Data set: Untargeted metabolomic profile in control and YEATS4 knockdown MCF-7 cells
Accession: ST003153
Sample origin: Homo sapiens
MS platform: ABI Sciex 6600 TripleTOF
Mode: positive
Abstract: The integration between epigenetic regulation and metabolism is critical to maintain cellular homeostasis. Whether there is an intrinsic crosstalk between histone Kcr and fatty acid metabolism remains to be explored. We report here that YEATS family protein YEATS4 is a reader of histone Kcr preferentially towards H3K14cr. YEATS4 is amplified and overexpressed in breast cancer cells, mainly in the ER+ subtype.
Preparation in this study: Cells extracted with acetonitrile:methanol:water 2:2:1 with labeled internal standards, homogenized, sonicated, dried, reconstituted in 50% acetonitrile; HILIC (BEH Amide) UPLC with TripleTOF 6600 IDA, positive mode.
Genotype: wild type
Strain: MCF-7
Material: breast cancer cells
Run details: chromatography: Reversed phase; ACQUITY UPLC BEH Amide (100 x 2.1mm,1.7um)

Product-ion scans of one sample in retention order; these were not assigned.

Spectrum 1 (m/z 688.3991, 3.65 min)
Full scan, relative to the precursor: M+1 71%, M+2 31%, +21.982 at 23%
143.0797 [233]
186.8199 [117]
196.8493 [117]
197.8503 [117]
200.1103 [233]
219.1031 [117]
234.1541 [117]
242.0014 [117]
242.1611 [233]
243.1418 [117]
246.1754 [117]
253.8415 [117]
255.8112 [117]
256.8012 [117]
260.1769 [350]
264.0540 [117]
287.1608 [583]
358.1957 [583]
429.2348 [999]
508.2787 [233]
515.3433 [233]
557.2975 [233]

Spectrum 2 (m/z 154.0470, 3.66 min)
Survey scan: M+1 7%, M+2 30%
91.0571 [644]
102.0491 [60]
104.0535 [86]
117.0620 [127]
118.0692 [999]
119.0792 [755]

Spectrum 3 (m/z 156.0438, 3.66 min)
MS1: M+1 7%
83.0616 [135]
91.0571 [484]
92.0643 [56]
93.0472 [42]
102.0505 [56]
104.0520 [96]
110.0716 [134]
117.0574 [134]
118.0707 [999]
119.0761 [946]

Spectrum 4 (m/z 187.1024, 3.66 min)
53.0590 [96]
55.0552 [192]
56.9651 [999]
70.9600 [96]
82.0312 [96]
83.0642 [192]
85.0303 [192]
88.0317 [96]
91.0584 [192]
95.0356 [96]
100.9955 [96]
104.0563 [96]
104.9759 [96]
110.0761 [96]
118.0661 [192]
119.0746 [287]
121.8727 [96]
142.0159 [96]
145.9382 [96]
147.8801 [96]
151.1398 [192]
156.0496 [96]

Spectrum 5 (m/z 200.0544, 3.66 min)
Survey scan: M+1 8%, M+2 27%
91.0571 [106]
118.0692 [598]
119.0777 [718]
154.0477 [999]

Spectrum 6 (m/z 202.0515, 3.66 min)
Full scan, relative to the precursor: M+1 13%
91.0557 [101]
118.0692 [574]
119.0761 [680]
154.0477 [89]
156.0444 [999]

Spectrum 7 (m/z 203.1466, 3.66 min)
44.0505 [43]
69.0738 [43]
86.0988 [365]
91.0571 [83]
92.0576 [130]
118.0677 [392]
119.0746 [707]
120.0797 [940]
156.0461 [677]
157.0466 [999]

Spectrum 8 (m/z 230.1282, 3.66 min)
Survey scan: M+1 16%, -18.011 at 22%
54.9864 [61]
56.9662 [414]
98.9776 [999]
100.9955 [319]
105.0767 [61]
110.9803 [61]
118.0707 [61]
119.0715 [121]
120.0812 [121]
126.0409 [121]
128.9879 [264]
138.0381 [61]
143.0091 [61]
157.0466 [121]
184.1003 [172]
212.1284 [61]

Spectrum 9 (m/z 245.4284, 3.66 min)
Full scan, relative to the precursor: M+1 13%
57.0713 [47]
60.0795 [72]
85.0303 [999]

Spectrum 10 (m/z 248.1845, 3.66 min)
57.0691 [42]
60.0827 [84]
85.0316 [999]
86.0337 [393]
87.0351 [371]
137.0689 [42]
142.0394 [42]
145.1058 [42]
146.1080 [42]

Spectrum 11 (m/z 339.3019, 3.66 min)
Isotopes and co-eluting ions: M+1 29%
41.0388 [129]
55.0541 [322]
57.0373 [129]
67.0576 [193]
69.0715 [629]
71.0903 [129]
74.9339 [129]
79.0573 [129]
81.0755 [258]
81.9968 [193]
83.0898 [347]
86.0363 [129]
87.0351 [129]
95.0891 [322]
97.1032 [258]
98.9748 [322]
109.1080 [193]
121.1029 [193]
191.9917 [258]
238.0064 [999]
256.9658 [193]
339.2986 [322]

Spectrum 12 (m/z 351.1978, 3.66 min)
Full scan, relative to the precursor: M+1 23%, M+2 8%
122.0745 [260]
152.0656 [47]
156.0549 [79]
212.1181 [999]
230.1266 [475]

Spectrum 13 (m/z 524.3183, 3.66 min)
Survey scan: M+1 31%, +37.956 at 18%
69.0691 [47]
88.0423 [118]
102.1087 [47]
106.0542 [95]
122.0761 [71]
155.0120 [141]
184.0756 [47]
212.1223 [71]
230.1266 [71]
265.2590 [71]
339.3038 [999]
352.2970 [71]
419.2745 [71]
427.4491 [47]
464.0136 [71]

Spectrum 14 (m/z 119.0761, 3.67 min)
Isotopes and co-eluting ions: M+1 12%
41.0397 [171]
43.0470 [200]
44.0169 [171]
44.9354 [200]
50.0472 [200]
54.9384 [200]
55.9735 [171]
56.9779 [171]
58.0597 [200]
59.0512 [200]
60.0598 [171]
60.9047 [171]
61.0078 [171]
62.9295 [171]
65.0383 [171]
65.9527 [171]
69.0178 [200]
91.0584 [999]
92.0616 [599]
102.0349 [200]
104.0549 [400]
117.0620 [400]

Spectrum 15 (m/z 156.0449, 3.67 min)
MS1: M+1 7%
83.0629 [61]
91.0571 [505]
92.0630 [54]
93.0486 [43]
102.0491 [54]
104.0520 [77]
110.0731 [86]
117.0635 [85]
118.0692 [999]
119.0761 [873]
156.0426 [54]

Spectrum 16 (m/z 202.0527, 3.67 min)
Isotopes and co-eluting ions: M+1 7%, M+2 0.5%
91.0571 [93]
118.0692 [518]
119.0761 [593]
156.0444 [999]

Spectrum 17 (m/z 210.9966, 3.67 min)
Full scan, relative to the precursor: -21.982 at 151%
56.9651 [999]
91.0571 [44]
100.9941 [634]
118.0677 [311]
119.0777 [344]
128.9911 [151]
156.0461 [655]

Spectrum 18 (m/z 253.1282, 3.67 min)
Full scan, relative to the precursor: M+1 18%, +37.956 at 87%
56.9641 [96]
100.9984 [63]
103.0567 [63]
120.0843 [999]
128.9895 [81]

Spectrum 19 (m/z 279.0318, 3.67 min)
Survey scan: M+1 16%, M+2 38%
57.0713 [171]
74.9314 [93]
149.0291 [999]
191.9937 [54]
201.0538 [93]

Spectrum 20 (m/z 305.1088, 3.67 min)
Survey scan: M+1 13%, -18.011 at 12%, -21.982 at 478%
43.9638 [50]
55.0541 [50]
57.0734 [50]
59.0599 [50]
60.0827 [50]
74.9339 [50]
76.9041 [50]
83.0898 [50]
85.0290 [999]
86.0310 [200]
97.0478 [50]
103.9904 [50]
118.0677 [50]
121.0317 [50]
143.9754 [50]
144.1053 [50]
149.0256 [250]
158.0504 [100]
201.0538 [100]
279.0974 [100]
287.0942 [100]
288.0857 [150]

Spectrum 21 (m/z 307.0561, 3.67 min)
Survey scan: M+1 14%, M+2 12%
56.9651 [500]
78.0943 [500]
85.0316 [999]
87.0311 [500]
90.9659 [500]
98.9748 [500]
128.9911 [500]
138.0513 [500]
148.9810 [500]
156.0444 [500]
159.0413 [500]
175.0073 [999]
186.0946 [500]
187.0352 [500]
200.9283 [500]
216.9948 [999]
224.9245 [500]
243.9469 [500]
249.2789 [500]
256.0362 [500]
257.1077 [500]
278.1613 [999]

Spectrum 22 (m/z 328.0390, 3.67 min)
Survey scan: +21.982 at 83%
56.9651 [220]
57.0681 [220]
70.0690 [220]
72.0820 [110]
74.9327 [551]
78.9561 [110]
81.9994 [220]
98.0597 [110]
98.9874 [220]
100.9913 [110]
107.9251 [110]
116.0681 [220]
174.0270 [220]
191.9956 [330]
196.9540 [220]
198.9649 [330]
210.0111 [440]
214.9625 [834]
215.1480 [330]
238.0043 [999]
256.0114 [220]
305.0030 [220]

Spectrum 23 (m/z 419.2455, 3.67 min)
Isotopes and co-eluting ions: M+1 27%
60.0283 [63]
70.0667 [999]
71.0844 [126]
72.0855 [63]
78.9760 [63]
85.1041 [189]
103.9446 [63]
110.0495 [63]
118.0890 [63]
120.0858 [252]
121.8743 [63]
136.0769 [63]
149.0291 [126]
161.1324 [63]
175.1114 [126]
205.1053 [189]
214.9584 [126]
217.1377 [459]
238.0043 [126]
245.1380 [315]
302.1577 [126]
322.1936 [126]

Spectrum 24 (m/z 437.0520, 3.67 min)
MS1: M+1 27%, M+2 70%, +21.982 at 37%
74.9327 [102]
81.9994 [102]
172.0176 [102]
184.9461 [68]
191.9976 [136]
194.0086 [102]
210.0111 [68]
211.9626 [68]
217.1397 [68]
237.9978 [999]
244.9708 [68]
256.0137 [102]
312.0307 [68]
316.9980 [102]
342.0924 [68]
344.0238 [68]
347.0123 [68]
395.9872 [68]
419.0529 [68]
437.0473 [372]

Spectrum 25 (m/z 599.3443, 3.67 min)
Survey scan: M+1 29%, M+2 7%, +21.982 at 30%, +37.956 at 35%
95.0863 [77]
121.1060 [77]
131.9608 [77]
144.9586 [77]
154.0425 [154]
187.8953 [77]
193.8892 [77]
200.0488 [154]
220.8103 [77]
222.7966 [154]
238.0064 [231]
243.2713 [77]
247.2373 [154]
256.0137 [77]
257.2677 [77]
278.3161 [77]
281.8983 [77]
302.0673 [77]
317.0055 [77]
339.3012 [999]
437.0649 [154]
539.0073 [154]

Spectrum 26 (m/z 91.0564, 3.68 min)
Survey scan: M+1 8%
40.0606 [428]
41.0387 [428]
43.9367 [428]
46.0539 [428]
49.0461 [428]
49.9508 [428]
51.0293 [428]
52.0716 [428]
53.0303 [428]
54.0163 [428]
55.0103 [428]
57.9911 [428]
59.9618 [428]
63.0253 [500]
65.0417 [999]
70.0960 [428]
72.9640 [500]
75.9004 [428]
77.0199 [428]
78.0893 [428]
83.9078 [500]
87.0167 [500]

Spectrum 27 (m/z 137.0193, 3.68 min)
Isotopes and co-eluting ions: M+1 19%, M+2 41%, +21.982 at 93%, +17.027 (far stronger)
41.0279 [250]
42.0341 [250]
43.0378 [214]
44.0486 [214]
45.0466 [500]
47.0579 [214]
65.0167 [250]
67.0333 [250]
75.0263 [500]
77.0397 [500]
78.0359 [250]
82.0426 [250]
92.0575 [250]
93.0309 [250]
94.0667 [999]
95.0465 [250]
101.0421 [250]
102.0490 [749]
110.0377 [749]
119.0393 [749]
120.0457 [999]
129.0517 [500]

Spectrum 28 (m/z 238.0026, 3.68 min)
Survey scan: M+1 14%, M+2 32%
56.9662 [167]
59.0587 [167]
67.9802 [334]
73.0312 [167]
74.9314 [999]
75.9200 [167]
81.9942 [167]
84.0108 [167]
87.0206 [167]
89.0433 [167]
95.0479 [167]
101.0562 [167]
103.0552 [167]
108.0448 [167]
111.9506 [334]
117.9760 [167]
120.0858 [669]
121.0023 [167]
125.0739 [334]
134.0695 [334]
135.0688 [501]
174.0324 [334]

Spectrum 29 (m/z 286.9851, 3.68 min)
74.0230 [134]
74.9302 [268]
86.0219 [134]
100.0725 [134]
128.0319 [134]
128.9559 [134]
135.0574 [134]
144.9229 [134]
147.0744 [134]
148.0526 [134]
149.0513 [134]
154.9367 [536]
158.0449 [134]
171.1228 [134]
172.9477 [402]
195.9847 [268]
196.9538 [402]
198.9707 [536]
199.9890 [134]
214.9603 [999]
226.9608 [134]
241.9664 [134]

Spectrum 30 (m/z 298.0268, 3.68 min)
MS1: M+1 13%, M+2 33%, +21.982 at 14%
54.9874 [129]
56.9693 [64]
61.0122 [129]
72.9592 [64]
74.9302 [999]
82.0006 [500]
98.9775 [809]
106.9781 [64]
117.9744 [257]
136.0637 [555]
172.0156 [193]
184.0163 [129]
191.9955 [861]
194.0104 [129]
198.9668 [129]
210.0069 [257]
214.9603 [129]
220.0006 [129]
223.9874 [129]
238.0085 [574]
256.0225 [129]
256.9656 [193]

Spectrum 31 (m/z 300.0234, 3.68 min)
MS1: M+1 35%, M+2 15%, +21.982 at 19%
43.0267 [120]
55.0551 [240]
56.9662 [120]
74.9326 [120]
76.9287 [999]
79.0572 [240]
81.0717 [120]
81.9993 [240]
85.1132 [120]
89.0579 [120]
93.9958 [120]
98.9817 [361]
101.0378 [120]
128.9511 [240]
185.9948 [240]
191.9936 [240]
193.9967 [481]
221.9874 [240]
238.0041 [240]
239.9986 [481]
256.9701 [240]
262.7629 [240]

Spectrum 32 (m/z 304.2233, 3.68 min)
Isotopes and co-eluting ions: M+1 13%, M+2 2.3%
60.0816 [78]
85.0289 [999]
125.1007 [50]
145.0532 [58]
227.1344 [47]
304.2204 [63]

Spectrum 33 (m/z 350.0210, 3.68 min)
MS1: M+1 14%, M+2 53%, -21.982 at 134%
60.0631 [250]
85.0315 [999]
86.0140 [250]
121.0595 [250]
123.0203 [250]
125.1022 [250]
145.0278 [250]
148.0868 [500]
151.9719 [749]
154.0581 [250]
160.9076 [250]
203.1214 [250]
233.1101 [250]
242.0648 [250]
253.1299 [250]
260.2313 [250]
278.0065 [749]
290.0831 [250]
304.0023 [250]
304.2228 [500]
334.8270 [250]
346.3004 [250]

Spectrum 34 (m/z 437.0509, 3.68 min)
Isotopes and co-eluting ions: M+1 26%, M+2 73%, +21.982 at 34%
56.9789 [48]
74.9338 [144]
81.9968 [144]
107.0319 [48]
122.9393 [48]
145.0008 [48]
154.0458 [48]
171.0070 [48]
172.0119 [48]
181.9537 [48]
191.9955 [96]
212.0259 [48]
214.9562 [48]
217.9812 [48]
219.9881 [96]
238.0019 [999]
256.0225 [96]
256.9814 [96]
395.9981 [144]
414.9889 [96]
419.0699 [96]
437.0529 [392]

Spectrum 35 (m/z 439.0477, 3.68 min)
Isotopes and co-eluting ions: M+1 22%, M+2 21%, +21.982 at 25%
74.9326 [109]
76.9164 [54]
81.9968 [109]
128.8681 [54]
132.9960 [54]
149.0084 [54]
154.0371 [54]
155.0522 [54]
156.0425 [54]
166.7917 [54]
172.0101 [54]
191.9994 [163]
193.9948 [54]
202.0273 [54]
205.8465 [54]
210.0171 [54]
211.1510 [109]
238.0041 [999]
240.0008 [327]
256.9814 [109]
397.9862 [109]
439.0442 [419]

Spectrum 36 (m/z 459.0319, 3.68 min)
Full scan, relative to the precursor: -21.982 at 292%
55.9020 [95]
56.9439 [95]
72.0724 [95]
89.0207 [95]
92.9482 [189]
100.8839 [95]
102.0390 [95]
106.9490 [189]
118.0569 [95]
125.0912 [95]
154.0476 [284]
155.0364 [95]
157.0500 [95]
170.1755 [95]
171.1210 [95]
182.1755 [95]
187.9510 [95]
278.9516 [600]
338.9801 [189]
368.9923 [764]
387.0137 [189]
459.0316 [999]

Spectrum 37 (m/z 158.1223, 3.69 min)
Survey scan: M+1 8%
43.0193 [49]
56.0513 [98]
57.0341 [49]
58.0682 [245]
67.0621 [49]
69.0726 [98]
70.0678 [147]
71.0772 [98]
72.0843 [147]
75.1103 [49]
77.0446 [98]
79.0360 [49]
84.0842 [49]
85.0885 [147]
86.0975 [147]
95.0561 [49]
98.0986 [373]
98.9789 [98]
102.0603 [595]
112.1157 [98]
131.0695 [98]
158.1245 [999]

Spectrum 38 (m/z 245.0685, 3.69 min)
56.9651 [59]
70.0654 [59]
80.0512 [285]
85.0146 [59]
96.0466 [59]
102.9696 [148]
108.0462 [59]
114.0420 [148]
142.0359 [999]
153.0636 [59]
154.9420 [59]
158.1227 [59]
170.0307 [89]

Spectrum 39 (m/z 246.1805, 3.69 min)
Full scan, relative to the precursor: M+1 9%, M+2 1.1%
85.0315 [999]

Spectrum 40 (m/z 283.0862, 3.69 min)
85.0315 [999]
100.0247 [49]
136.0670 [443]

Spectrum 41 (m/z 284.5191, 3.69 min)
49.0717 [93]
71.0156 [186]
80.9224 [93]
82.0312 [186]
88.0238 [93]
97.9956 [93]
100.0219 [186]
119.0408 [93]
136.0654 [999]
137.0639 [466]
150.0636 [186]
152.0759 [186]
154.0493 [93]
162.7957 [93]
164.0731 [93]
171.9198 [93]
175.8802 [93]
176.0405 [93]
177.0750 [93]
184.0373 [93]
210.0171 [186]
267.1597 [186]

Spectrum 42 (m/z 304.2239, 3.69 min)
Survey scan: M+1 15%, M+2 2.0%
60.0816 [100]
83.0885 [43]
85.0289 [999]
125.0991 [43]
144.1052 [43]
145.0549 [93]
304.2253 [142]

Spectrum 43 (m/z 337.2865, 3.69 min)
40.9371 [333]
46.9625 [333]
57.0362 [666]
59.0587 [666]
60.0838 [333]
67.0610 [666]
74.9314 [666]
81.9981 [333]
85.0289 [999]
85.9502 [333]
95.0849 [666]
97.1073 [666]
98.9719 [333]
103.0381 [333]
110.0008 [333]
116.1074 [333]
122.8427 [333]
133.1095 [666]
154.0912 [999]
174.9848 [666]
182.0921 [666]
238.0041 [999]

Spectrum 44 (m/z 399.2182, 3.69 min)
67.0541 [154]
70.0678 [771]
83.0500 [463]
97.0256 [309]
128.0733 [154]
154.0458 [309]
156.9761 [309]
170.0619 [309]
183.1613 [309]
213.1283 [617]
214.9582 [309]
226.9608 [973]
236.9429 [309]
238.0019 [309]
244.9707 [617]
256.9769 [463]
266.9668 [309]
308.9721 [309]
312.9323 [309]
316.9927 [999]
332.0247 [309]
338.9801 [309]

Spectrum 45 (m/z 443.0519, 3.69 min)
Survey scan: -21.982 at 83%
75.8784 [500]
86.1001 [500]
117.8997 [500]
154.0458 [999]
183.1537 [500]
200.0446 [500]
203.0574 [500]
227.0984 [500]
250.1026 [500]
256.9701 [500]
262.9749 [500]
265.0872 [500]
278.9094 [500]
280.9880 [999]
286.9155 [500]
297.0225 [500]
316.9952 [999]
317.2030 [500]
330.2141 [500]
338.9853 [500]
342.2065 [500]
353.0146 [999]

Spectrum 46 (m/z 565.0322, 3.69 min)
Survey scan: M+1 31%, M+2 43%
45.0202 [127]
52.0250 [127]
115.9121 [127]
128.8506 [127]
208.1029 [127]
286.9702 [127]
314.9168 [127]
354.9449 [127]
383.9922 [127]
384.9677 [253]
402.9811 [127]
433.0194 [127]
440.9220 [127]
444.9979 [127]
459.2033 [127]
462.0144 [127]
463.0027 [127]
463.2084 [127]
474.9970 [999]
493.0092 [253]
535.2776 [253]
565.0311 [380]

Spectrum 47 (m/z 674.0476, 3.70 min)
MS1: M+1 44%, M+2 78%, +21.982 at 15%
172.9033 [333]
181.1981 [333]
267.3205 [333]
347.9552 [333]
362.8842 [333]
365.1258 [333]
387.9737 [333]
392.9445 [333]
421.4179 [666]
431.5205 [333]
437.6583 [333]
457.1427 [333]
474.9786 [666]
479.0087 [333]
487.7777 [333]
493.9240 [333]
500.7752 [333]
505.2605 [333]
520.6946 [333]
523.9901 [333]
524.5016 [333]
583.9987 [999]

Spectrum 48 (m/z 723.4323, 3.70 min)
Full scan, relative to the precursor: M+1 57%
129.8383 [250]
132.8583 [250]
173.0993 [500]
184.0926 [250]
211.9093 [250]
220.0506 [250]
232.9856 [250]
252.1738 [250]
345.7200 [250]
355.8536 [250]
357.1352 [250]
379.3987 [250]
393.8337 [250]
423.6568 [250]
475.9286 [250]
490.5659 [250]
519.3517 [250]
522.3667 [250]
525.0329 [250]
674.0579 [500]
679.3918 [500]
723.4290 [999]

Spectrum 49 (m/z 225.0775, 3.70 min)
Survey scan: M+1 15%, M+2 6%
70.0690 [26]
82.0681 [65]
83.0091 [26]
86.0050 [26]
94.0667 [39]
96.0838 [39]
101.0110 [52]
101.9554 [52]
109.0801 [92]
124.0294 [39]
153.0550 [401]
179.0668 [26]
180.0818 [26]
181.0922 [39]
225.0805 [999]

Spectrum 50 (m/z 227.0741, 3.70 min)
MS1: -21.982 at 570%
43.0157 [112]
57.0394 [112]
63.8941 [112]
66.9437 [112]
74.9594 [112]
80.0575 [112]
82.0681 [112]
83.0001 [224]
85.0004 [224]
96.0797 [112]
96.9426 [112]
97.0658 [112]
101.0096 [112]
107.0610 [112]
111.0587 [112]
112.9252 [112]
125.0991 [112]
153.0637 [224]
154.0459 [224]
155.0505 [224]
225.0720 [999]
227.0773 [561]

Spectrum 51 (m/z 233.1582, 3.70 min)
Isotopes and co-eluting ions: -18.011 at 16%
44.0467 [120]
59.0501 [120]
65.8831 [120]
83.0142 [120]
86.0975 [999]
87.9104 [120]
94.0340 [120]
111.0499 [120]
120.0673 [240]
121.0348 [120]
127.0305 [240]
140.9928 [120]
148.9433 [103]
151.9183 [103]
155.8443 [103]
155.9566 [103]
158.0963 [103]
188.0147 [120]
190.1714 [120]
210.1618 [120]
214.2460 [120]
227.0752 [120]

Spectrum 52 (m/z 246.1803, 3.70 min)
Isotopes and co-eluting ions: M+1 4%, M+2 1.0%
85.0315 [999]

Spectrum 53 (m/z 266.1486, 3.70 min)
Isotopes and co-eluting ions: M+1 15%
85.0315 [999]

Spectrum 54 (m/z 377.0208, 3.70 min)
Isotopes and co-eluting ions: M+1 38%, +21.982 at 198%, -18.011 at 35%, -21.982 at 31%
53.9110 [333]
54.9197 [333]
75.1018 [333]
81.9981 [333]
85.1041 [333]
98.9482 [333]
103.9861 [333]
116.9920 [333]
119.8718 [333]
127.1034 [333]
154.9735 [333]
157.0783 [333]
184.9575 [333]
196.7765 [333]
198.9688 [666]
210.9775 [333]
214.9563 [333]
221.9478 [333]
226.9672 [999]
244.9774 [666]
257.0806 [666]
317.0004 [666]

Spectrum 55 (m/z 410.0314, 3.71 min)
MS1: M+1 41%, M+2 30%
46.9124 [500]
52.8943 [500]
69.8785 [500]
96.0687 [500]
97.9943 [500]
100.9771 [500]
102.9041 [500]
103.0838 [500]
116.0121 [500]
134.9383 [500]
136.0621 [500]
143.0495 [500]
159.1423 [500]
160.1900 [500]
164.2064 [500]
190.0958 [500]
200.1243 [999]
207.0218 [500]
215.2221 [500]
220.8228 [500]
350.0294 [999]
358.2597 [999]

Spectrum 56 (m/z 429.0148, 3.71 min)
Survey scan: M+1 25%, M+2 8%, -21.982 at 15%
40.9119 [257]
141.0595 [128]
156.9902 [128]
191.7854 [128]
194.9336 [128]
210.9796 [128]
212.2655 [128]
215.1376 [128]
229.2405 [128]
235.0496 [128]
235.7590 [128]
236.8392 [128]
237.9999 [128]
238.2428 [128]
244.9774 [128]
256.9680 [385]
266.9577 [513]
278.9612 [513]
284.9646 [257]
338.9802 [513]
347.0070 [999]
369.0005 [385]

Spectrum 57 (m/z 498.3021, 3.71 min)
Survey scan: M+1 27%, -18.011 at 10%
88.0423 [192]
96.0962 [192]
106.0499 [192]
109.0170 [96]
136.0031 [96]
143.0629 [96]
149.1835 [96]
151.9478 [96]
155.0190 [96]
163.9831 [96]
222.9874 [96]
230.1137 [96]
239.2460 [96]
250.0094 [96]
255.1599 [96]
262.2393 [96]
272.8893 [96]
276.9298 [96]
278.9541 [96]
313.2881 [999]
393.2624 [192]
457.0317 [192]

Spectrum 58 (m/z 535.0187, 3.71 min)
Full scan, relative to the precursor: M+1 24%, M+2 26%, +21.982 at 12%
55.9850 [95]
72.0808 [95]
73.0673 [95]
93.0337 [95]
155.1958 [95]
182.1718 [95]
185.1047 [95]
206.7853 [95]
236.7311 [95]
245.2546 [95]
251.1195 [190]
257.1280 [95]
284.2817 [95]
286.7990 [95]
313.2881 [95]
326.0089 [190]
326.2881 [95]
384.9569 [632]
386.2319 [190]
402.9587 [190]
445.0336 [190]
475.0064 [999]

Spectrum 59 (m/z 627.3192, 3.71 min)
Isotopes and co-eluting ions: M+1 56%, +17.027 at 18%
80.0110 [333]
121.0626 [333]
149.1045 [333]
150.9550 [333]
191.0504 [333]
215.1562 [333]
248.0710 [333]
260.1339 [333]
264.7213 [333]
268.1922 [333]
269.2127 [333]
284.7724 [333]
311.2442 [999]
315.9978 [333]
349.1938 [333]
370.9144 [333]
384.9569 [333]
385.2906 [666]
465.2676 [666]
475.0095 [666]
567.0208 [666]
627.3114 [666]

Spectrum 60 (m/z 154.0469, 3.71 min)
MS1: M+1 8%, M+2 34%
65.0428 [72]
91.0557 [794]
92.0656 [72]
93.0608 [48]
102.0476 [194]
104.0520 [48]
117.0589 [97]
118.0692 [999]
119.0746 [843]
129.0485 [48]
137.0656 [48]
154.0459 [72]
